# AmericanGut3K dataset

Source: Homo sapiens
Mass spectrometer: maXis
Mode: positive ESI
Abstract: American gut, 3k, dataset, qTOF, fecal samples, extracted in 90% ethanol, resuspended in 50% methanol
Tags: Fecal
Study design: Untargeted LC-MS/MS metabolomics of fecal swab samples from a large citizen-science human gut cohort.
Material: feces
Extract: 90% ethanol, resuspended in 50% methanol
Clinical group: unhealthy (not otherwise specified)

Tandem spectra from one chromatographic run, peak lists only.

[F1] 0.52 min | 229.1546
(84.957 42) | (96.075 54) | (101.002 41) | (113.082 33) | (119.951 42) | (129.061 38) | (142.088 74) | (142.968 44) | (151.041 35) | (163.934 29) | (176.035 27) | (181.950 39) | (182.064 53) | (182.104 80) | (184.078 41) | (185.025 56) | (195.049 32) | (200.103 41) | (201.036 62) | (210.114 72) | (213.068 47) | (215.120 33) | (219.011 56) | (222.047 33) | (227.140 26) | (229.152 1000)

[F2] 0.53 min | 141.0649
(96.045 65) | (112.041 62) | (113.962 73) | (120.022 57) | (128.021 79) | (131.971 125) | (141.066 1000)

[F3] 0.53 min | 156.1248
(97.077 97) | (100.944 62) | (113.080 94) | (113.962 53) | (114.022 67) | (128.042 73) | (135.005 79) | (139.085 91) | (142.045 94) | (143.042 91) | (156.125 1000)

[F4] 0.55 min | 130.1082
(85.051 112) | (88.074 55) | (97.006 46) | (98.061 65) | (101.070 106) | (113.084 48) | (116.965 29) | (120.023 41) | (130.109 1000)

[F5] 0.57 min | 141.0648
(81.018 43) | (85.030 57) | (111.944 43) | (112.036 57) | (113.964 155) | (117.966 45) | (123.044 47) | (131.973 35) | (137.011 43) | (141.065 1000)

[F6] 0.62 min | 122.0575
(105.034 79) | (105.071 105) | (120.079 69) | (122.057 1000)

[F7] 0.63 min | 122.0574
(79.057 73) | (120.027 72) | (120.081 58) | (122.057 1000)

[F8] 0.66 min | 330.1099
(88.086 109) | (97.025 86) | (99.046 93) | (127.039 93) | (151.035 113) | (166.087 122) | (175.034 86) | (176.074 79) | (180.052 113) | (181.048 53) | (194.960 70) | (198.093 119) | (199.061 113) | (202.051 116) | (219.126 93) | (220.064 126) | (226.119 66) | (229.064 99) | (229.091 73) | (230.152 76) | (232.037 79) | (234.935 103) | (253.102 89) | (258.044 103) | (264.119 73) | (285.113 76) | (321.111 99) | (328.147 70) | (330.110 1000)

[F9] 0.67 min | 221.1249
(97.064 43) | (99.042 43) | (102.012 64) | (105.069 50) | (122.057 1000) | (122.096 55) | (123.047 53) | (123.062 59) | (132.907 46) | (134.061 41) | (151.074 43) | (165.027 48) | (166.038 46) | (178.119 50) | (181.017 45) | (187.009 52) | (192.105 48) | (205.201 76) | (214.037 64) | (221.126 67)

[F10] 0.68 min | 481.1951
(167.068 68) | (173.001 50) | (184.026 68) | (209.037 97) | (214.129 58) | (227.050 95) | (232.933 89) | (240.076 58) | (244.033 95) | (247.038 61) | (250.999 63) | (290.883 74) | (305.158 89) | (338.023 79) | (352.015 87) | (366.026 47) | (387.015 45) | (400.050 45) | (423.042 79) | (426.922 79) | (433.019 50) | (443.886 103) | (448.457 87) | (451.989 47) | (458.987 55) | (475.969 53) | (481.191 1000)

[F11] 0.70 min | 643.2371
(81.034 72) | (143.069 72) | (157.081 80) | (196.125 75) | (203.956 77) | (224.102 75) | (234.084 69) | (237.236 46) | (246.041 62) | (320.081 57) | (325.008 51) | (342.052 59) | (363.132 131) | (378.134 62) | (398.085 51) | (408.017 77) | (418.933 75) | (423.139 126) | (471.024 49) | (478.088 87) | (483.166 80) | (497.102 72) | (498.140 69) | (509.020 75) | (513.123 69) | (545.570 69) | (559.159 87) | (568.628 90) | (583.114 62) | (583.217 136) | (600.111 59) | (602.058 87) | (626.226 49) | (627.894 95) | (640.221 59) | (643.241 1000)

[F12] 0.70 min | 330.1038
(111.041 36) | (120.080 30) | (138.046 30) | (143.002 30) | (157.026 47) | (162.973 33) | (165.987 29) | (171.990 48) | (178.048 29) | (178.088 44) | (189.057 34) | (190.049 84) | (199.054 43) | (229.032 29) | (246.009 34) | (246.073 47) | (253.118 30) | (256.041 54) | (257.946 50) | (258.085 121) | (259.048 91) | (260.087 34) | (270.036 40) | (272.039 46) | (278.930 40) | (292.108 40) | (295.065 44) | (308.017 32) | (311.129 39) | (313.047 30) | (313.093 36) | (313.139 50) | (319.022 34) | (321.103 63) | (324.910 44) | (330.107 1000)

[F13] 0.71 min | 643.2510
(97.025 38) | (141.056 60) | (143.065 57) | (179.078 64) | (196.092 49) | (203.101 85) | (222.093 51) | (239.083 38) | (249.011 55) | (281.090 32) | (282.060 43) | (283.929 38) | (285.046 45) | (301.193 47) | (319.002 40) | (330.110 197) | (334.993 40) | (369.003 40) | (381.021 42) | (435.385 51) | (467.938 59) | (469.070 45) | (481.182 51) | (543.168 49) | (552.102 64) | (553.144 40) | (553.805 36) | (575.036 55) | (583.233 43) | (588.522 43) | (594.520 36) | (604.897 47) | (622.016 42) | (625.240 34) | (636.110 42) | (643.246 1000)

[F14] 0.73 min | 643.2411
(143.073 57) | (203.084 77) | (234.014 57) | (259.043 66) | (269.124 64) | (279.139 61) | (322.934 50) | (330.307 36) | (330.399 43) | (331.109 39) | (353.091 66) | (355.077 73) | (363.124 36) | (373.106 50) | (376.093 45) | (389.160 118) | (417.149 73) | (423.138 39) | (436.886 61) | (457.457 61) | (472.998 50) | (485.131 57) | (488.022 48) | (503.932 39) | (578.008 84) | (596.085 59) | (618.145 43) | (625.233 164) | (640.746 102) | (643.246 1000)

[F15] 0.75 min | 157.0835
(79.024 53) | (106.977 61) | (106.993 143) | (107.034 45) | (112.079 47) | (115.963 53) | (116.980 43) | (125.003 132) | (142.000 75) | (148.018 55) | (151.980 49) | (157.082 1000)

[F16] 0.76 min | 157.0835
(100.076 51) | (107.001 72) | (112.077 85) | (116.070 37) | (123.044 30) | (125.004 60) | (133.965 46) | (134.097 35) | (135.022 67) | (140.069 67) | (140.146 44) | (144.032 63) | (151.982 35) | (157.083 1000)

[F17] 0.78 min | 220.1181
(90.054 645) | (91.058 48) | (98.025 64) | (99.055 62) | (113.064 46) | (116.032 57) | (122.057 50) | (124.077 122) | (128.989 67) | (133.017 73) | (140.071 71) | (166.087 64) | (174.114 94) | (176.075 73) | (184.093 197) | (191.051 57) | (193.061 46) | (202.105 165) | (203.093 55) | (209.071 60) | (220.116 1000)

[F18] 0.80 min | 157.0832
(86.975 76) | (112.079 102) | (116.006 66) | (116.974 74) | (121.097 61) | (124.999 99) | (143.013 53) | (144.031 76) | (151.960 76) | (157.083 1000)

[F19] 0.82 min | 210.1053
(77.058 138) | (87.044 173) | (89.059 188) | (91.072 41) | (103.038 881) | (103.077 123) | (104.041 59) | (121.050 117) | (133.085 85) | (144.030 59) | (150.020 62) | (151.095 133) | (152.869 50) | (163.096 1000) | (191.086 188) | (192.103 66)

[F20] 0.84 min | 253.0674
(126.056 98) | (158.933 61) | (165.046 61) | (175.074 89) | (192.116 49) | (204.064 55) | (213.018 89) | (220.998 80) | (228.984 77) | (234.086 89) | (235.114 74) | (245.055 92) | (253.064 1000)

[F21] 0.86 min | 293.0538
(115.006 68) | (133.018 257) | (151.019 65) | (163.017 111) | (177.052 68) | (195.054 99) | (200.056 70) | (207.062 99) | (220.909 68) | (221.068 61) | (232.926 56) | (237.009 41) | (239.083 56) | (239.931 68) | (240.079 65) | (247.050 271) | (247.138 65) | (249.999 51) | (250.189 51) | (252.972 65) | (265.062 1000) | (266.042 80) | (268.012 119) | (283.070 51) | (291.124 44) | (291.155 44)

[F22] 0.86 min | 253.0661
(84.958 52) | (101.005 96) | (133.002 114) | (137.965 67) | (164.078 117) | (167.060 85) | (174.063 73) | (175.987 79) | (192.113 125) | (209.154 64) | (210.989 67) | (211.038 64) | (220.999 82) | (233.058 99) | (234.190 114) | (253.066 1000)

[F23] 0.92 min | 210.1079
(77.060 218) | (87.042 75) | (89.060 183) | (103.038 640) | (103.077 78) | (107.068 67) | (127.112 51) | (133.010 44) | (147.068 86) | (148.065 44) | (163.095 1000) | (163.119 62) | (164.100 112) | (168.907 59) | (186.974 68) | (191.093 154) | (195.116 94)

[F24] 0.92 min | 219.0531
(85.064 333) | (90.057 301) | (112.996 473) | (115.007 226) | (133.014 323) | (149.013 247) | (151.030 333) | (167.027 280) | (177.008 419) | (190.003 269) | (194.942 226) | (195.054 301) | (202.106 849) | (209.078 269) | (217.106 1000)

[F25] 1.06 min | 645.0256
(239.036 296) | (286.923 389) | (327.068 463) | (340.980 426) | (392.039 500) | (432.998 574) | (463.169 889) | (520.385 537) | (554.107 500) | (561.072 370) | (571.497 333) | (574.837 556) | (580.910 537) | (586.180 408) | (598.874 352) | (601.727 500) | (605.331 463) | (615.088 315) | (643.207 370) | (645.022 1000)

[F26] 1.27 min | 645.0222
(145.048 329) | (224.937 250) | (291.856 342) | (365.103 355) | (448.869 224) | (473.030 224) | (478.777 303) | (544.044 303) | (551.017 303) | (584.809 355) | (643.139 237) | (643.240 1000)

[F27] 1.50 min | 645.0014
(145.969 286) | (262.082 429) | (322.021 465) | (361.412 411) | (423.129 429) | (464.755 429) | (464.971 321) | (474.796 357) | (483.789 482) | (502.842 643) | (508.521 446) | (520.992 339) | (552.979 286) | (581.436 465) | (626.120 572) | (643.225 429) | (645.005 1000)

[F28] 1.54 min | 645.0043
(199.025 554) | (336.949 297) | (358.226 365) | (387.214 392) | (425.008 324) | (439.705 351) | (448.965 230) | (528.876 419) | (529.549 365) | (580.755 378) | (584.906 338) | (585.272 500) | (612.929 243) | (619.793 216) | (622.026 270) | (622.148 243) | (624.327 243) | (637.818 338) | (640.956 243) | (643.250 716) | (645.008 1000)

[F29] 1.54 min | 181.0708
(97.971 54) | (97.990 135) | (113.985 71) | (124.049 104) | (139.962 74) | (163.084 67) | (181.072 1000)

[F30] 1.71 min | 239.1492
(89.060 1000) | (90.064 100) | (107.073 97) | (133.084 271) | (134.091 217) | (151.096 97) | (174.138 108) | (176.106 88) | (176.980 68) | (177.114 185) | (192.090 68) | (198.108 51) | (215.084 100) | (222.147 114) | (239.147 624)

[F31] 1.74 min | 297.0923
(90.974 55) | (100.079 97) | (123.116 76) | (136.064 185) | (154.999 89) | (164.095 196) | (167.140 70) | (187.029 55) | (204.035 115) | (211.052 84) | (213.009 81) | (219.009 97) | (233.130 84) | (240.083 81) | (245.145 70) | (253.097 141) | (253.134 104) | (275.057 55) | (277.185 86) | (280.093 70) | (281.246 130) | (282.112 70) | (294.966 52) | (297.094 1000)

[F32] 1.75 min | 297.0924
(135.018 55) | (136.063 48) | (164.092 38) | (166.091 44) | (189.071 42) | (203.085 40) | (221.142 49) | (229.106 49) | (232.083 55) | (235.987 46) | (251.133 59) | (251.797 40) | (252.052 40) | (275.046 35) | (277.044 62) | (277.088 130) | (297.093 1000)

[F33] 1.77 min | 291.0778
(137.060 74) | (151.028 60) | (177.041 188) | (181.044 97) | (186.923 91) | (195.057 137) | (200.828 66) | (202.849 66) | (203.082 48) | (207.054 162) | (212.209 91) | (221.069 311) | (222.075 77) | (225.007 97) | (227.116 88) | (231.095 63) | (238.933 71) | (255.083 97) | (265.039 54) | (272.961 48) | (278.125 103) | (287.048 108) | (289.088 390) | (291.080 1000)

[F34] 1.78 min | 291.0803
(110.081 46) | (119.006 70) | (130.999 46) | (151.026 48) | (159.033 110) | (176.981 64) | (177.042 155) | (181.034 44) | (189.047 82) | (195.053 32) | (201.035 54) | (202.087 44) | (207.059 122) | (212.097 48) | (212.118 40) | (221.066 86) | (223.019 44) | (226.074 34) | (227.199 48) | (228.007 62) | (232.083 106) | (246.956 50) | (247.086 36) | (251.080 48) | (264.801 32) | (265.094 189) | (268.044 58) | (280.983 76) | (285.055 56) | (289.088 380) | (291.080 1000)

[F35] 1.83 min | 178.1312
(113.098 240) | (119.049 1000) | (121.101 364) | (131.971 260) | (145.035 427) | (149.011 323)

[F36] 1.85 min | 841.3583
(97.030 82) | (117.049 104) | (143.071 1000) | (145.047 112) | (185.080 242) | (203.063 74) | (203.092 202) | (221.103 981) | (222.107 45) | (223.088 61) | (241.059 61) | (278.080 74) | (279.142 130) | (323.142 64) | (324.141 56) | (333.049 61) | (383.151 199) | (418.029 48) | (441.196 354) | (442.203 66) | (444.889 53) | (482.758 61) | (617.093 53) | (637.889 59) | (659.535 88) | (671.635 43) | (671.692 101) | (676.646 64) | (716.071 69) | (725.907 51) | (731.109 77) | (738.779 106) | (747.970 45) | (759.109 45) | (818.139 66) | (839.479 48)

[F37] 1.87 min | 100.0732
(98.984 129) | (100.075 1000)

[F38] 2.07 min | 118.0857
(105.526 85) | (118.086 1000)

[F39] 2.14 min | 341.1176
(101.061 26) | (107.005 36) | (116.072 26) | (123.117 35) | (127.038 30) | (129.012 41) | (133.092 50) | (139.000 35) | (151.039 47) | (161.058 29) | (202.122 35) | (209.085 42) | (216.103 32) | (227.088 54) | (229.105 44) | (239.086 68) | (243.010 42) | (243.064 33) | (245.106 35) | (261.097 30) | (273.031 38) | (273.127 30) | (275.124 45) | (277.079 62) | (301.127 62) | (302.130 36) | (319.039 38) | (321.114 111) | (323.114 36) | (323.167 36) | (339.092 26) | (341.117 1000)

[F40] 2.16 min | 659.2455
(341.118 1000) | (342.123 91) | (659.249 301)
